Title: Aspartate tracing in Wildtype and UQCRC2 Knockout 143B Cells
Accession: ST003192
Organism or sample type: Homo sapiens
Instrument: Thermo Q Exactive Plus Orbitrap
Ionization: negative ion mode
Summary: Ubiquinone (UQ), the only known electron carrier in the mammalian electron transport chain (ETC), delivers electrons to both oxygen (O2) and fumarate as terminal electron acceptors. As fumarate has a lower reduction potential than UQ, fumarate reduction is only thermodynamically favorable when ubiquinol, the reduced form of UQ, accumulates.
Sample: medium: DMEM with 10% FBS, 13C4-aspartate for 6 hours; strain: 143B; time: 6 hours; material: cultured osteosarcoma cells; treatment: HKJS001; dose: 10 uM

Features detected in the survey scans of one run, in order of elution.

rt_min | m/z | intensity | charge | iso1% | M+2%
4.67 | 430.194 | 7.0e4 | 1 | 8 | -
4.69 | 218.088 | 7.2e4 | - | - | -
4.69 | 338.062 | 3.5e4 | - | - | -
4.69 | 323.079 | 3.1e4 | - | - | -
4.69 | 240.072 | 3.0e4 | - | - | -
4.69 | 243.103 | 2.7e4 | - | - | -
4.69 | 99.080 | 2.4e4 | - | - | -
4.72 | 318.028 | 1.8e5 | - | - | -
4.72 | 204.087 | 6.1e4 | - | - | -
4.72 | 112.970 | 2.9e4 | - | - | -
4.72 | 183.065 | 2.5e4 | - | - | -
4.72 | 100.003 | 2.4e4 | - | - | -
4.72 | 157.186 | 2.3e4 | - | - | -
4.74 | 125.899 | 4.0e4 | - | - | -
4.74 | 316.080 | 3.9e4 | - | - | -
4.74 | 217.995 | 3.4e4 | - | - | -
4.75 | 407.146 | 7.3e4 | - | - | -
4.75 | 456.235 | 4.9e4 | 1 | 30 | -
4.75 | 392.068 | 3.1e4 | - | - | -
4.77 | 112.050 | 1.3e5 | - | - | -
4.77 | 303.081 | 1.2e5 | - | - | -
4.77 | 152.070 | 3.4e4 | - | - | -
4.77 | 79.956 | 3.3e4 | - | - | -
4.77 | 429.128 | 2.9e4 | - | - | -
4.77 | 120.044 | 2.8e4 | - | - | -
4.77 | 201.076 | 2.7e4 | - | - | -
4.77 | 113.096 | 2.6e4 | - | - | -
4.79 | 114.934 | 4.9e4 | - | - | -
4.79 | 181.086 | 4.1e4 | - | - | -
4.79 | 186.084 | 3.0e4 | - | - | -
4.79 | 222.061 | 2.8e4 | - | - | -
4.79 | 215.165 | 2.6e4 | - | - | -
4.79 | 406.167 | 2.4e4 | - | - | -
4.81 | 164.078 | 6.5e4 | - | - | -
4.81 | 166.074 | 3.7e4 | - | - | -
4.81 | 72.008 | 3.2e4 | - | - | -
4.81 | 187.107 | 3.1e4 | - | - | -
4.81 | 97.064 | 2.9e4 | - | - | -
4.82 | 405.164 | 1.1e5 | - | - | -
4.84 | 84.950 | 1.6e5 | - | - | -
4.84 | 139.006 | 7.2e4 | - | - | -
4.84 | 150.055 | 3.4e4 | - | - | -
4.84 | 166.086 | 3.1e4 | - | - | -
4.84 | 165.068 | 3.1e4 | - | - | -
4.84 | 141.018 | 2.3e4 | - | - | -
4.86 | 130.050 | 2.0e5 | - | - | -
4.86 | 157.115 | 8.3e4 | - | - | -
4.86 | 238.001 | 5.1e4 | - | - | -
4.86 | 385.070 | 4.8e4 | 1 | 18 | -
4.86 | 114.935 | 4.8e4 | - | - | -
4.86 | 165.054 | 3.5e4 | - | - | -
4.86 | 237.134 | 3.1e4 | - | - | -
4.86 | 302.064 | 2.5e4 | - | - | -
4.87 | 353.115 | 6.3e4 | - | - | -
4.87 | 338.037 | 5.8e4 | - | - | -
4.89 | 166.017 | 2.3e5 | - | - | -
4.89 | 204.063 | 9.1e4 | - | - | -
4.89 | 99.924 | 3.2e4 | - | - | -
4.89 | 198.953 | 2.6e4 | - | - | -
4.89 | 115.919 | 2.4e4 | - | - | -
4.89 | 351.132 | 1.7e5 | 1 | 21 | -
4.91 | 216.087 | 2.1e5 | 1 | 11 | -
4.91 | 90.008 | 2.1e5 | - | - | -
4.91 | 146.045 | 1.7e5 | - | - | -
4.91 | 145.050 | 1.5e5 | - | - | -
4.91 | 375.159 | 1.2e5 | 1 | 25 | 5
4.91 | 144.029 | 1.2e5 | - | - | -
4.91 | 91.029 | 1.1e5 | - | - | -
4.91 | 131.034 | 1.1e5 | - | - | -
4.91 | 120.055 | 9.5e4 | - | - | -
4.91 | 249.049 | 8.2e4 | 1 | 15 | -
4.91 | 123.055 | 7.0e4 | - | - | -
4.91 | 148.047 | 6.4e4 | - | - | -
4.91 | 92.024 | 6.0e4 | - | - | -
4.91 | 125.899 | 5.7e4 | - | - | -
4.91 | 369.130 | 3.4e4 | - | - | -
4.91 | 201.076 | 3.3e4 | - | - | -
4.91 | 173.045 | 3.0e4 | - | - | -
4.91 | 344.146 | 2.6e4 | - | - | -
4.91 | 115.002 | 2.6e4 | - | - | -
4.91 | 139.111 | 2.6e4 | - | - | -
4.91 | 157.057 | 2.5e4 | - | - | -
4.91 | 387.065 | 2.4e4 | - | - | -
4.91 | 201.149 | 2.4e4 | - | - | -
4.93 | 101.023 | 2.2e5 | - | - | -
4.93 | 288.120 | 4.9e4 | - | - | -
4.93 | 163.039 | 4.6e4 | - | - | -
4.93 | 133.086 | 2.3e4 | - | - | -
4.96 | 102.063 | 2.5e4 | - | - | -
4.98 | 108.020 | 4.7e4 | - | - | -
5.01 | 157.115 | 7.5e4 | - | - | -
5.01 | 125.899 | 5.4e4 | - | - | -
5.01 | 144.065 | 4.9e4 | - | - | -
5.01 | 343.072 | 4.7e4 | - | - | -
5.01 | 114.935 | 3.5e4 | - | - | -
5.01 | 178.017 | 3.3e4 | - | - | -
5.01 | 99.080 | 3.0e4 | - | - | -
5.01 | 128.070 | 2.7e4 | - | - | -
5.01 | 163.075 | 2.7e4 | - | - | -
5.01 | 208.097 | 2.7e4 | - | - | -
5.01 | 208.013 | 2.4e4 | - | - | -
5.03 | 172.060 | 4.8e4 | - | - | -
5.03 | 211.169 | 3.3e4 | - | - | -
5.03 | 272.018 | 3.1e4 | - | - | -
5.03 | 93.030 | 2.6e4 | - | - | -
5.03 | 113.034 | 2.5e4 | - | - | -
5.03 | 142.094 | 2.4e4 | - | - | -
5.03 | 170.100 | 2.4e4 | - | - | -
5.03 | 92.020 | 2.3e4 | - | - | -
5.03 | 262.054 | 2.3e4 | - | - | -
5.05 | 320.091 | 2.3e4 | - | - | -
5.05 | 116.933 | 2.3e4 | - | - | -
5.08 | 105.033 | 4.2e4 | - | - | -
5.08 | 100.039 | 3.9e4 | - | - | -
5.08 | 109.028 | 3.7e4 | - | - | -
5.08 | 141.018 | 2.8e4 | - | - | -
5.10 | 107.035 | 1.6e5 | - | - | -
5.10 | 157.115 | 8.9e4 | - | - | -
5.10 | 125.899 | 4.8e4 | - | - | -
5.10 | 118.040 | 4.5e4 | - | - | -
5.10 | 136.050 | 3.8e4 | - | - | -
5.10 | 130.040 | 3.5e4 | - | - | -
5.10 | 184.097 | 3.1e4 | - | - | -
5.10 | 150.066 | 2.8e4 | - | - | -
5.10 | 162.892 | 2.3e4 | - | - | -
5.10 | 157.186 | 2.3e4 | - | - | -
5.13 | 108.020 | 5.2e4 | - | - | -
5.13 | 93.030 | 3.2e4 | - | - | -
5.13 | 312.011 | 2.7e4 | - | - | -
5.13 | 120.044 | 2.6e4 | - | - | -
5.13 | 92.928 | 2.4e4 | - | - | -
5.15 | 328.045 | 2.8e4 | - | - | -
5.15 | 113.096 | 2.3e4 | - | - | -
5.18 | 355.097 | 6.4e4 | - | - | -
5.18 | 192.102 | 4.9e4 | - | - | -
5.18 | 286.013 | 2.8e4 | - | - | -
5.18 | 130.058 | 2.3e4 | - | - | -
5.18 | 181.122 | 2.3e4 | - | - | -
5.20 | 143.914 | 3.6e4 | - | - | -
5.20 | 236.870 | 2.9e4 | - | - | -
5.20 | 79.956 | 2.7e4 | - | - | -
5.22 | 74.023 | 1.6e5 | - | - | -
5.22 | 154.050 | 2.9e4 | - | - | -
5.22 | 161.064 | 2.4e4 | - | - | -
5.23 | 377.142 | 8.2e4 | - | - | -
5.25 | 87.044 | 2.3e5 | - | - | -
5.25 | 130.093 | 1.7e5 | - | - | -
5.25 | 172.097 | 3.0e4 | - | - | -
5.25 | 157.131 | 2.8e4 | - | - | -
5.25 | 199.071 | 2.5e4 | - | - | -
5.25 | 139.039 | 2.4e4 | - | - | -
5.27 | 116.034 | 8.9e4 | - | - | -
5.27 | 222.043 | 7.2e4 | - | - | -
5.27 | 199.037 | 5.3e4 | - | - | -
5.27 | 125.899 | 4.6e4 | - | - | -
5.27 | 107.933 | 2.8e4 | - | - | -
5.27 | 255.215 | 2.8e4 | - | - | -
5.27 | 198.113 | 2.8e4 | - | - | -
5.30 | 157.129 | 8.9e4 | - | - | -
5.30 | 91.039 | 4.8e4 | - | - | -
5.30 | 114.935 | 4.5e4 | - | - | -
5.30 | 121.051 | 3.9e4 | - | - | -
5.30 | 195.138 | 3.4e4 | - | - | -
5.30 | 214.189 | 3.3e4 | - | - | -
5.30 | 186.157 | 2.8e4 | - | - | -
5.30 | 99.019 | 2.6e4 | - | - | -
5.30 | 276.044 | 2.5e4 | - | - | -
5.32 | 206.046 | 1.1e5 | - | - | -
5.32 | 240.870 | 6.3e4 | - | - | -
5.32 | 132.866 | 4.4e4 | - | - | -
5.32 | 144.073 | 3.7e4 | - | - | -
5.32 | 258.109 | 3.3e4 | - | - | -
5.32 | 79.956 | 3.2e4 | - | - | -
5.32 | 105.018 | 3.1e4 | - | - | -
5.32 | 246.057 | 2.9e4 | - | - | -
5.32 | 386.181 | 2.9e4 | - | - | -
5.32 | 283.278 | 2.4e4 | - | - | -
5.32 | 97.064 | 2.3e4 | - | - | -
5.35 | 215.064 | 7.9e4 | - | - | -
5.35 | 188.077 | 6.1e4 | - | - | -
5.35 | 117.927 | 4.3e4 | - | - | -
5.35 | 234.872 | 3.8e4 | - | - | -
5.35 | 105.044 | 3.2e4 | - | - | -
5.35 | 153.054 | 3.0e4 | - | - | -
5.35 | 72.008 | 2.8e4 | - | - | -
5.35 | 184.061 | 2.8e4 | - | - | -
5.35 | 310.129 | 2.7e4 | - | - | -
5.35 | 134.864 | 2.7e4 | - | - | -
5.35 | 207.138 | 2.6e4 | - | - | -
5.35 | 322.174 | 2.6e4 | - | - | -
5.35 | 115.919 | 2.6e4 | - | - | -
5.35 | 100.932 | 2.6e4 | - | - | -
5.35 | 204.017 | 2.3e4 | - | - | -
5.37 | 172.957 | 1.8e5 | - | - | -
5.37 | 283.164 | 1.6e5 | - | - | -
5.37 | 341.175 | 1.2e5 | 1 | 16 | -
5.37 | 317.101 | 6.8e4 | - | - | -
5.37 | 226.083 | 4.9e4 | - | - | -
5.37 | 304.052 | 3.7e4 | - | - | -
5.37 | 319.130 | 2.8e4 | - | - | -
